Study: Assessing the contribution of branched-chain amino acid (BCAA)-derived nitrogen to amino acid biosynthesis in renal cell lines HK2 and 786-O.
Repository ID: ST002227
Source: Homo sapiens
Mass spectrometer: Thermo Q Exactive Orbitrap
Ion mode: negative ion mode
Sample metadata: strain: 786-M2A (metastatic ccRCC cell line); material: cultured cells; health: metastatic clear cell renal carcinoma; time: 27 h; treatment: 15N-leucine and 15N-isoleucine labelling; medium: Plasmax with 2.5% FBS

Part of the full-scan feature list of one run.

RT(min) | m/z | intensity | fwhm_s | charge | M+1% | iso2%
13.51 | 478.827 | 5.7e4 | 30 | - | - | -
13.53 | 191.010 | 4.0e5 | 10 | - | - | -
13.53 | 191.007 | 1.5e5 | 8 | - | - | -
13.53 | 372.970 | 8.0e4 | 24 | - | - | -
13.53 | 184.954 | 7.7e4 | 11 | - | - | -
13.53 | 191.039 | 6.0e4 | 9 | - | - | -
13.55 | 125.900 | 2.5e5 | 11 | - | - | -
13.55 | 260.892 | 1.4e5 | 100 | - | - | -
13.58 | 294.993 | 2.4e5 | 25 | - | - | -
13.58 | 87.009 | 2.1e5 | 30 | - | - | -
13.58 | 80.012 | 2.1e5 | 138 | - | - | -
13.58 | 205.035 | 1.7e5 | 14 | - | - | -
13.58 | 94.993 | 1.6e5 | 20 | - | - | -
13.58 | 380.851 | 8.1e4 | 44 | - | - | -
13.60 | 147.030 | 2.7e5 | 47 | - | - | -
13.60 | 604.069 | 2.4e5 | 11 | 1 | 25 | -
13.60 | 149.097 | 1.2e5 | 300 | - | - | -
13.60 | 175.024 | 8.8e4 | 25 | - | - | -
13.60 | 219.186 | 8.0e4 | 16 | - | - | -
13.62 | 96.960 | 6.6e5 | 13 | - | - | -
13.62 | 116.035 | 1.1e5 | 299 | - | - | -
13.62 | 103.040 | 8.9e4 | 250 | - | - | -
13.62 | 131.035 | 7.9e4 | 61 | - | - | -
13.62 | 402.833 | 6.1e4 | 30 | - | - | -
13.64 | 103.999 | 4.8e5 | 5 | - | - | -
13.64 | 125.900 | 2.3e5 | 11 | - | - | -
13.64 | 157.050 | 6.6e4 | 37 | - | - | -
13.66 | 190.992 | 1.9e5 | 4 | - | - | -
13.68 | 121.029 | 7.7e5 | 30 | - | - | -
13.68 | 76.970 | 1.8e5 | 13 | - | - | -
13.68 | 293.997 | 6.4e4 | 18 | - | - | -
13.68 | 190.999 | 6.1e4 | 15 | - | - | -
13.68 | 191.040 | 5.9e4 | 14 | - | - | -
13.68 | 190.948 | 5.5e4 | 21 | - | - | -
13.70 | 396.815 | 6.1e4 | 15 | - | - | -
13.70 | 209.009 | 5.9e4 | 15 | - | - | -
13.72 | 145.123 | 2.2e5 | 105 | - | - | -
13.72 | 94.993 | 1.9e5 | 9 | - | - | -
13.72 | 92.025 | 1.1e5 | 76 | - | - | -
13.72 | 166.022 | 6.5e4 | 43 | - | - | -
